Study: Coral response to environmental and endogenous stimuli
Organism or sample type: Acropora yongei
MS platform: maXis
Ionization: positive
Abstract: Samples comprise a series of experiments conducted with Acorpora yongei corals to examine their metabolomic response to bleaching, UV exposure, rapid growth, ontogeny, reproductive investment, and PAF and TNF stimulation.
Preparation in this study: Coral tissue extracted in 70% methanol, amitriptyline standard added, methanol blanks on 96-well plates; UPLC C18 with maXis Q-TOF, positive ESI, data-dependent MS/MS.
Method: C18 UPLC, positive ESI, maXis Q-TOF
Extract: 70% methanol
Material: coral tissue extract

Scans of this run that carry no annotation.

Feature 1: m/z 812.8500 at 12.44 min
150.1288 100
226.9509 56
430.9161 31
608.8665 31
336.9247 26
540.8918 20
474.9336 19
151.1279 17
135.1019 16
547.8427 15
472.8981 14
265.9596 13
337.9325 13
611.9160 12
362.9303 12
441.9316 12
583.8786 12
605.8939 12

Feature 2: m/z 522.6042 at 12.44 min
226.9496 100
158.9630 56
257.9716 31
270.9813 31
366.9078 29
230.9182 26
465.5247 24
369.2254 23
148.0513 22
134.0976 20
520.3141 20
453.3124 19
151.0765 19
181.9550 18
270.3134 17
455.2764 17
134.9979 17
106.9529 17

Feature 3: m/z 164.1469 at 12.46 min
135.1056 100
134.0985 95
148.1129 58
164.1473 38
136.1075 37
120.0812 34
146.0944 27
121.0918 24
106.0661 15
107.0790 15
149.1211 13
103.0644 11
122.1003 11
146.0054 10
108.0882 10
150.0903 9
136.0803 7
132.0822 6

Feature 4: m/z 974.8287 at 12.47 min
430.9156 100
566.8873 88
498.9013 85
362.9241 79
634.8746 66
226.9524 65
702.8587 33
770.8658 29
499.9047 26
294.9349 23
363.9326 20
227.9587 19
393.2020 18
265.9647 17
641.1669 17
90.9775 16
158.9645 16
499.1007 16

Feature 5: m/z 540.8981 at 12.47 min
200.9508 100
135.0027 31
158.9647 29
226.9485 27
197.9744 26
270.9713 17
458.9455 17
310.9304 17
223.0991 16
379.1740 16
232.9222 15
327.2212 15
197.0756 15
421.1763 15
129.9853 14
130.0045 14
538.3680 14
208.9382 14

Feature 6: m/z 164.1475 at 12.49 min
134.0984 100
135.1046 99
136.1118 28
120.0818 24
148.1130 21
149.1221 18
121.0905 15
153.0820 13
107.0726 13
106.0661 8
117.0648 8
119.0697 8
146.0968 8
132.0822 8
147.1016 7
164.1437 7
93.0814 7
95.0851 7

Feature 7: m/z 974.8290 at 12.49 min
430.9106 100
226.9525 85
566.8863 65
362.9248 53
498.8978 46
702.8633 42
635.8642 32
294.9354 28
634.8636 24
906.8411 19
405.9235 18
158.9633 17
200.9561 16
442.2971 16
571.8726 16
771.9318 15
273.1157 15
651.8642 15

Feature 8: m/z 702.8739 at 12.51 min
226.9524 100
362.9276 41
158.9658 21
294.9401 15
430.9139 10
227.9574 8
228.9566 6
568.9070 5
575.8441 3
293.9287 3
341.2097 3
634.8988 3
660.8227 3
567.2279 3
633.4955 3
327.0414 2
219.0631 2
364.9336 2

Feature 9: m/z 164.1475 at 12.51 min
135.1066 100
134.0979 66
164.1465 40
149.1209 30
120.0833 28
148.1138 25
121.0866 23
150.1246 17
134.0612 13
136.1052 13
117.0639 12
115.0581 11
119.0781 11
108.0821 11
147.1403 10
118.0663 10
122.0982 10
104.0487 9

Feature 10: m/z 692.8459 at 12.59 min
226.9507 100
362.9243 43
420.8781 39
354.8954 26
352.9103 21
336.9252 19
335.2755 18
404.9146 17
686.8871 17
90.9811 16
158.9617 16
498.9346 16
422.8840 16
200.9600 15
397.2164 14
364.9244 14
421.9023 14
270.9785 13

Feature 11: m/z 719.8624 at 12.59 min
226.9513 100
158.9669 22
270.9780 20
184.0792 19
200.9521 17
242.9220 16
474.9367 16
717.5466 13
540.8732 13
666.8245 12
673.3154 12
256.9689 12
401.9384 12
312.9188 12
380.9498 12
450.9511 12
517.1277 11
310.9251 11

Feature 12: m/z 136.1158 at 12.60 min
121.0899 100
120.0823 44
106.0667 37
122.0937 26
118.0658 22
134.0973 19
107.0683 16
108.0777 12
94.0662 9
119.0759 7
103.0545 7
105.0520 7
91.0522 7
93.0711 6
115.0539 5
120.1163 5
123.0943 5
134.0153 5

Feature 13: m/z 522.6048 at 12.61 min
226.9470 100
158.9585 94
200.9555 91
236.1410 72
421.2260 69
385.1817 61
270.3087 59
426.8527 57
132.9874 56
148.9323 55
230.9192 55
298.9212 52
271.3168 51
373.9573 51
276.9148 49
352.2902 43
220.1103 41
430.8545 40

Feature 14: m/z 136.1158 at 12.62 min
121.0910 100
120.0823 52
106.0675 23
134.0974 23
122.0925 23
136.1137 15
108.0867 6
117.0610 5
104.0512 5
119.0634 5
103.0507 5
118.0659 4
93.0577 4
106.0850 4
107.0835 4
93.8920 4
122.9491 3
123.1168 3

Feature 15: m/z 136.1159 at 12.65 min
121.0900 100
120.0828 58
136.1128 53
106.0668 25
134.0969 25
118.0656 18
122.0916 17
104.0509 14
94.0653 13
91.0582 13
93.0701 10
95.0756 7
107.0740 6
103.0617 6
123.0989 6
131.0713 6
96.0854 5
108.0719 5

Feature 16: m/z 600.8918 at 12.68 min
226.9522 100
362.9291 48
430.9137 42
158.9628 25
200.9520 20
243.9506 17
463.3390 16
270.9724 15
123.0434 15
397.2455 13
394.8850 13
397.1821 13
430.7755 13
294.9378 12
434.0033 12
193.1284 11
531.2725 11
498.9215 11

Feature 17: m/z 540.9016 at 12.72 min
200.9535 100
336.9259 68
226.9529 47
270.9806 41
265.9635 36
159.9739 19
271.9883 18
539.2804 16
378.2918 15
404.9306 15
362.9347 14
402.9547 14
539.3267 14
380.9013 13
474.9479 13
265.1405 13
216.9185 12
244.9779 12

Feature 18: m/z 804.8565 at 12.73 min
226.9501 100
634.8787 38
430.9041 33
129.9958 22
362.9307 22
699.2922 20
704.8712 19
391.8937 18
770.8475 18
294.9406 17
363.9386 17
642.8172 17
626.8370 17
532.8986 16
542.9283 16
668.8698 16
158.9640 15
277.9591 15

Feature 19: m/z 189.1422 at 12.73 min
134.0982 100
149.1225 55
148.1126 37
174.1064 32
174.1109 24
189.1405 23
157.0723 23
159.0891 18
174.1212 18
150.1199 18
105.0725 13
135.0980 11
175.1327 11
174.9931 8

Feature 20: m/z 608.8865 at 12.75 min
336.9269 100
200.9529 91
270.9778 53
265.9642 40
404.9225 26
158.9626 25
268.9451 25
226.9522 18
227.9587 16
150.1318 14
430.9171 14
472.9079 14
388.9319 13
404.1812 13
405.9195 13
249.1817 12
335.9818 12
271.9861 12

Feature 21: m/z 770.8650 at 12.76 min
226.9522 100
362.9271 54
430.9164 31
294.9404 10
227.9532 8
363.9293 8
498.9036 7
158.9628 7
184.0737 6
135.0010 4
431.9226 4
413.2771 4
173.0846 3
561.1549 3
632.9911 3
272.2194 3
362.2362 3
568.9036 3

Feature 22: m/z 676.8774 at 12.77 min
474.9419 100
404.9161 84
336.9305 77
200.9543 75
226.9520 62
270.9775 54
158.9707 47
265.9599 35
362.9253 34
472.9039 28
159.0441 23
406.9612 23
514.8932 23
430.9253 19
268.9719 19
337.9344 19
405.9086 18
135.0057 18

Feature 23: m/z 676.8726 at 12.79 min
336.9264 100
404.9213 88
226.9541 64
265.9602 61
472.9065 58
270.9838 44
200.9549 35
362.9217 31
406.9527 23
266.9654 19
474.9366 17
584.9027 17
268.9656 16
227.9506 16
311.0159 16
431.9124 16
608.8743 16
673.7697 16

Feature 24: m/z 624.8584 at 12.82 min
226.9496 100
216.9230 71
158.9646 36
215.0430 24
362.9294 24
200.9555 20
366.9056 19
510.4208 19
270.9822 18
387.2768 18
218.9243 18
286.8977 17
205.1950 17
623.3070 17
160.9641 16
422.9993 16
491.2530 16
404.9331 16

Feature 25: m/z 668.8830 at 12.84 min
226.9529 100
498.9005 51
430.9161 46
158.9652 37
566.8739 26
294.9303 25
362.9317 22
363.9207 22
394.8829 22
396.9180 21
259.9149 19
278.1828 19
434.8969 18
553.2489 18
230.9782 18
323.1463 18
434.9301 17
326.3094 17

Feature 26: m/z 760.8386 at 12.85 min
226.9501 100
362.9263 33
420.8800 28
430.9102 28
352.8982 25
488.8719 24
158.9580 22
200.9460 21
570.8577 21
540.8967 20
364.9412 18
216.9237 17
218.9214 16
353.9049 16
362.9715 15
422.8878 15
728.8135 15
404.9148 14

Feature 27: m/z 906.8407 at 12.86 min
430.9103 100
362.9258 86
226.9521 72
498.9011 58
566.8851 24
158.9658 17
634.8802 17
499.9133 17
702.8508 15
294.9410 13
838.8427 10
135.0029 9
341.9892 9
770.8474 9
294.2185 8
842.7509 8
571.3061 8
176.0658 8

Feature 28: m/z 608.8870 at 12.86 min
200.9530 100
226.9506 25
270.9789 22
265.9671 21
336.9258 19
135.0087 12
201.9575 11
295.1649 10
129.9886 9
175.9549 9
607.3821 8
159.9710 8
158.9615 7
442.1671 7
132.9872 6
329.2401 6
376.9373 6
266.9512 6

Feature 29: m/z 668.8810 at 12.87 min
226.9520 100
362.9224 42
430.9138 36
566.8850 18
364.9863 18
349.2890 17
303.9480 16
463.2101 16
665.5730 15
175.1375 15
398.9010 15
336.9271 14
135.0052 13
242.9277 13
353.1791 13
408.8999 12
326.9295 12
465.2083 12

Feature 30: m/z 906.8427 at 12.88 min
430.9149 100
362.9282 57
226.9531 50
498.9072 47
566.8915 29
634.8826 26
294.9433 12
431.9240 11
500.9047 11
362.8622 10
227.9538 9
295.9500 7
770.8557 7
361.6993 7
158.9625 7
800.7870 7
289.1529 7
567.8420 7

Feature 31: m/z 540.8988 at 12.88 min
200.9539 100
336.9310 55
226.9504 54
270.9778 44
135.0067 29
266.9656 18
538.3073 18
265.9644 16
158.9666 15
437.1953 15
373.1816 13
538.5012 13
268.9569 13
306.9513 13
430.9097 13
309.0084 13
202.9569 12
242.9271 12

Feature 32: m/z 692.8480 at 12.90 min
226.9530 100
362.9252 59
158.9663 54
216.9255 42
200.9532 30
294.9394 28
420.8882 21
406.9005 19
430.9014 17
570.8676 17
123.0440 16
338.9908 16
227.9538 16
372.9279 15
336.9263 15
502.8762 15
200.9763 15
404.8997 15

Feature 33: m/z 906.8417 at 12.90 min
430.9160 100
226.9531 42
498.9008 33
566.8873 29
362.9283 25
702.8611 21
294.9386 13
634.8895 11
499.9082 8
158.9670 7
265.9628 6
453.1079 6
228.9631 6
364.9307 6
770.8795 6
719.4347 6
473.4189 6
161.0154 5

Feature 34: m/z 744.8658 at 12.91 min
472.8999 100
270.9822 67
336.9289 44
469.9272 41
226.9516 35
540.8981 34
474.9375 34
404.9147 31
498.8955 24
362.9287 20
412.9155 20
381.2904 19
473.9061 17
106.9495 17
150.1252 16
158.9639 16
265.9517 15
218.9254 15

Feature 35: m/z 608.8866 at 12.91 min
200.9532 100
226.9525 31
110.0089 26
336.9274 20
404.9257 16
265.9614 15
270.9786 14
606.3931 11
343.3352 10
526.8387 9
294.9336 9
579.3710 9
140.9548 8
135.0022 8
266.9523 8
308.8716 8
434.8966 8
161.0053 7

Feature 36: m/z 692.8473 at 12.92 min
226.9519 100
218.9243 28
158.9636 28
336.9348 26
200.9482 26
216.9249 25
404.9152 24
472.8889 22
227.9576 22
430.9188 19
586.8583 16
285.9282 16
285.1020 16
502.8866 16
267.0563 15
362.9378 15
504.8768 15
140.9619 14

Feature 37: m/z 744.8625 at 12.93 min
226.9533 100
472.9003 73
540.8948 39
336.9238 37
404.9176 34
227.9565 33
294.9408 31
430.9339 30
542.9409 29
200.9524 25
474.9458 20
608.8827 19
158.9610 18
307.1461 18
406.9473 17
407.9629 17
631.1353 17
362.9361 16

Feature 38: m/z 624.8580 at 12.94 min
226.9514 100
158.9678 63
217.9253 23
135.0102 21
217.9488 19
362.9312 18
147.0032 17
123.0438 17
364.9307 17
434.8912 17
227.9638 16
228.9672 15
298.9225 15
341.3615 15
251.0868 14
261.1121 13
474.8922 13
218.9239 13

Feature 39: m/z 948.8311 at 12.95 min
226.9529 100
676.8734 63
608.8847 36
430.9256 34
809.8411 31
566.8937 28
880.8193 26
677.8911 25
812.8504 24
362.9246 19
104.1097 18
881.8460 18
869.7313 18
270.9807 18
568.9168 18
447.9070 16
474.9214 16
294.9431 15

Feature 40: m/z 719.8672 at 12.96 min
226.9513 100
378.9084 30
379.9112 20
294.9382 19
158.9647 18
462.8811 17
498.8968 16
129.9901 16
247.0159 16
311.9247 16
308.9127 15
592.8841 15
362.9189 15
424.2497 14
313.0469 14
244.1311 14
360.0118 13
175.0377 13

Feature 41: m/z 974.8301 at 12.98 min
430.9171 100
226.9513 79
566.8910 57
362.9270 55
498.9000 46
634.8790 44
158.9654 17
770.8854 15
702.8549 15
698.7880 12
213.9423 12
90.9817 11
618.1635 11
108.0597 11
294.9351 11
540.9038 11
420.8961 11
514.8889 11

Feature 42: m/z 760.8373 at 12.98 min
226.9537 100
352.8986 39
420.8863 34
216.9212 25
362.9256 25
336.9273 23
200.9536 22
472.9050 17
227.9626 15
430.9030 14
218.9182 14
360.8703 14
532.8737 13
228.9581 13
294.9348 12
135.0033 12
355.0155 12
422.8754 12

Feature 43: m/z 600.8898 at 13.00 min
226.9518 100
430.9183 49
362.9264 36
158.9654 21
363.9347 21
498.8945 15
566.3354 14
262.9425 13
271.9772 13
336.9249 12
431.0175 12
582.9176 12
147.0397 12
500.8925 12
297.2389 12
327.2231 12
200.9521 12
566.8998 11

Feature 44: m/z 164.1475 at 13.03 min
135.1049 100
134.0970 60
148.1144 25
149.1211 23
164.1452 19
120.0818 18
133.0844 14
147.1088 10
106.0689 9
150.1268 9
117.0668 9
136.1081 9
96.0441 9
107.0850 9
121.0862 8
130.0703 8
131.0732 7
132.0776 7

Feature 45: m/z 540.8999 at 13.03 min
200.9528 100
135.0054 59
226.9509 27
270.9780 22
158.9640 19
107.0500 16
208.9467 15
538.3597 13
130.9934 13
508.7770 12
129.9886 12
239.0854 12
197.9733 12
276.9010 12
507.2833 12
138.1262 11
331.0445 11
484.8254 11

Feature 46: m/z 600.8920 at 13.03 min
226.9507 100
362.9235 61
430.9169 54
158.9640 38
200.9510 30
498.9021 23
566.8901 22
227.9486 22
366.9069 19
394.8886 19
195.1302 17
432.9132 16
265.9654 16
294.9393 16
135.0035 15
338.9742 15
598.3179 14
352.8878 14

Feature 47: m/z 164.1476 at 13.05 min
135.1051 100
134.0967 96
120.0816 44
148.1130 40
149.1199 37
121.0902 25
136.1100 20
106.0649 13
117.0606 13
134.0129 12
107.0734 11
150.1271 11
133.8563 10
118.0748 10
146.0970 9
96.0833 8
147.9672 8
105.0606 8

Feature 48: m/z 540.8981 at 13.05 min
200.9541 100
310.9323 21
135.0042 20
226.9520 17
197.9765 10
307.1175 10
441.1767 9
538.0329 9
121.0319 9
158.9648 8
242.9486 8
310.2154 8
538.6019 8
412.2476 7
215.9902 7
408.8989 7
425.2177 7
201.9548 7

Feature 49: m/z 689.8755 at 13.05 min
226.9507 100
420.8850 54
430.9161 46
200.9545 25
352.9000 23
472.8988 23
488.8666 19
414.8823 18
294.9382 17
132.9897 16
362.9289 16
336.9277 16
276.8982 15
321.1338 15
687.4485 15
422.0351 15
439.1934 15
368.9021 14

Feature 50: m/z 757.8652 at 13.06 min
226.9510 100
498.9032 29
744.8534 27
200.9502 23
158.9629 21
362.9330 20
404.9084 20
702.8487 20
488.8806 19
608.8899 19
420.8864 16
294.9377 14
744.9086 13
510.8315 13
638.8669 13
427.1570 13
430.9115 13
643.8112 12

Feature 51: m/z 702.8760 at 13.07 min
226.9530 100
362.9277 27
294.9405 17
430.9130 17
158.9654 12
227.9543 3
566.8899 3
431.9196 3
498.8965 2
228.9557 2

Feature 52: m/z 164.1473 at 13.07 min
135.1062 100
134.0988 92
136.1098 32
149.1205 32
148.1137 30
120.0831 24
121.0672 15
132.0758 12
107.0762 12
122.0983 11
137.1111 11
146.0894 11
115.0498 10
147.1011 10
121.9117 9
150.1323 9
118.0707 9
164.1468 9

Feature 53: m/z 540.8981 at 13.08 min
200.9535 100
226.9534 12
158.9645 11
241.9970 10
230.9262 9
243.9451 9
298.9161 8
131.9935 8
348.8679 8
132.9864 7
265.9678 7
270.9731 7
174.9512 7
135.0106 7
336.9260 7
390.8784 6
538.2970 6
129.9902 6

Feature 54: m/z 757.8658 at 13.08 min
226.9502 100
200.9544 47
158.9682 42
336.9284 37
362.9299 35
430.9073 32
472.8951 30
566.8814 24
294.9333 23
404.9176 21
564.8240 21
216.9216 21
755.4408 20
337.9320 20
265.9544 19
420.8939 19
503.8904 19
676.8593 18

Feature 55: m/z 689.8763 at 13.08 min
226.9548 100
540.8953 33
158.9666 29
362.9317 24
294.9356 22
676.8599 18
420.8927 17
200.9521 16
430.9197 16
404.9187 15
608.8672 15
336.9348 13
472.9143 13
150.1396 13
298.9251 12
498.9124 12
545.1160 12
488.8819 12

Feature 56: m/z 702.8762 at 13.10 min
226.9536 100
362.9284 31
158.9655 13
294.9400 12
430.9153 11
228.9591 5
498.9024 4
227.9575 3
363.9301 3
431.9118 2
566.8897 2
90.9761 2

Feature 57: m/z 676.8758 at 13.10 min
200.9539 100
336.9282 57
404.9153 21
430.9151 19
226.9541 16
158.9655 15
227.9548 10
56.9323 9
268.9372 8
270.9816 8
310.9320 7
337.9322 7
135.0011 7
310.9741 6
431.9269 6
378.9128 6
472.9096 6
640.9485 6

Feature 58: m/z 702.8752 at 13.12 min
226.9533 100
362.9285 28
430.9141 15
158.9660 11
294.9395 9
227.9554 6
228.9590 4
363.9290 3
498.9031 2

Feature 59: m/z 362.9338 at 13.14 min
158.9653 100
226.9521 15
230.0617 11
240.2283 8
361.2479 8
212.0563 8
159.9664 7
346.2121 7
232.0583 6
91.0553 6
203.0571 6
90.9772 6
158.8828 5
160.8152 4
233.0707 4
122.9792 3
170.2106 3
226.0633 3

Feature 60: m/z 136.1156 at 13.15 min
121.0891 100
120.0818 53
134.1022 27
122.0919 15
106.0660 14
108.0819 7
105.0517 7
128.0040 3
107.0684 3

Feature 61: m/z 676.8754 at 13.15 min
200.9528 100
336.9263 63
226.9510 41
158.9641 13
404.9153 12
337.9232 12
362.9287 9
514.8951 9
378.9190 8
310.9262 8
266.9932 7
430.9112 7
472.8866 7
673.4252 7
498.8955 6
396.8523 6
301.2060 6
446.9057 6

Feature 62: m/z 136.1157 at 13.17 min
121.0906 100
120.0820 96
122.0937 60
134.1031 30
91.0518 28
136.1128 17
92.0496 16
107.0757 16
106.0682 15
123.0658 14
110.0672 13
119.0762 13
122.9422 6

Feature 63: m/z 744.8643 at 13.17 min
226.9518 100
472.9024 83
336.9278 60
430.9131 38
362.9256 30
404.9149 30
608.8721 29
566.8906 22
337.9299 19
540.8859 19
634.8666 17
431.9204 16
200.9509 12
498.8867 11
498.9376 11
543.8101 11
650.8451 11
378.8873 11

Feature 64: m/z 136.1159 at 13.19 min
121.0909 100
120.0832 57
106.0667 51
136.1142 38
122.0913 25
91.0577 18
119.0753 18
104.0471 17
134.0960 17
103.0548 14
107.0691 9

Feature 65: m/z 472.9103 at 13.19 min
200.9536 100
242.9208 30
174.9409 27
158.9668 25
328.9097 19
135.0059 16
249.0415 16
314.8676 16
174.9673 15
262.0652 15
168.9366 15
202.9560 15
224.9291 15
146.9792 14
233.0630 14
280.8807 14
271.0194 14
388.8435 14

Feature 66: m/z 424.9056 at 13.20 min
220.9370 100
158.9679 27
221.9454 22
210.9346 20
140.9608 16
223.9333 16
334.8956 15
197.0821 15
289.9211 15
241.8828 14
258.8918 14
313.2101 13
233.8810 13
249.1609 13
236.9259 13
268.8842 12
280.8807 12
260.9292 12

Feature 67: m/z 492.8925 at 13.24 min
220.9361 100
288.9236 36
289.7840 16
258.8920 15
289.9365 14
350.8976 14
394.8847 14
434.2269 14
158.9671 13
398.8692 13
336.8797 13
491.2952 13
221.9334 13
331.9141 12
224.0006 12
188.9145 12
226.9484 12
330.8454 12

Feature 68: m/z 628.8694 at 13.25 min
288.9226 100
220.9371 26
299.0858 23
356.9817 23
350.8887 21
329.1643 21
440.8290 21
226.9524 20
156.1529 20
336.8889 20
289.9339 19
372.9027 19
273.7375 18
506.7949 18
509.7202 18
308.8737 17
244.1587 17
435.8416 17

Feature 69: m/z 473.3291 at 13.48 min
223.0651 100
207.0754 62
414.9954 50
267.8170 49
238.9011 46
420.1520 46
181.9959 45
348.8803 45
381.3436 45
414.8373 43
360.8995 43
390.1773 42
133.0515 41
319.9613 41
394.0234 41
177.0894 40
131.9520 39
200.0636 39

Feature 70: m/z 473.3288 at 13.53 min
473.3229 100
207.0717 42
223.0677 28
229.1112 25
346.9242 20
367.3708 19
386.8432 18
398.8400 18
123.0435 17
336.2980 17
364.8309 17
109.0983 16
442.3059 16
388.8852 15
456.8678 15
225.0839 14
399.3867 14
443.8894 14

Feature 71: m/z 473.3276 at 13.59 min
200.0602 100
333.8138 48
223.0636 46
367.8823 43
401.3581 42
270.1264 40
207.0702 38
225.0763 38
316.8969 37
398.8462 36
250.9381 36
149.0455 35
330.8823 35
343.8325 34
413.2585 34
413.3354 34
167.0594 33
342.8885 32

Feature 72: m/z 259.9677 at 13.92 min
236.9490 100
200.9266 83
218.9379 60
219.9402 34
234.9543 23
161.9179 21
158.9284 21
228.9336 21
201.9235 21
176.9893 20
230.9389 19
173.9311 18
237.9448 17
195.9238 17
218.9838 17
116.9487 17
178.9030 17
206.9109 16

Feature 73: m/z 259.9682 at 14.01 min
236.9483 100
200.9274 54
218.9420 39
237.9485 39
198.9179 35
256.9700 30
165.9231 27
234.9429 27
97.9592 23
216.9337 23
133.9784 21
196.9236 21
170.9076 19
112.9926 18
109.1046 18
185.1318 18
232.8587 18
212.9173 17
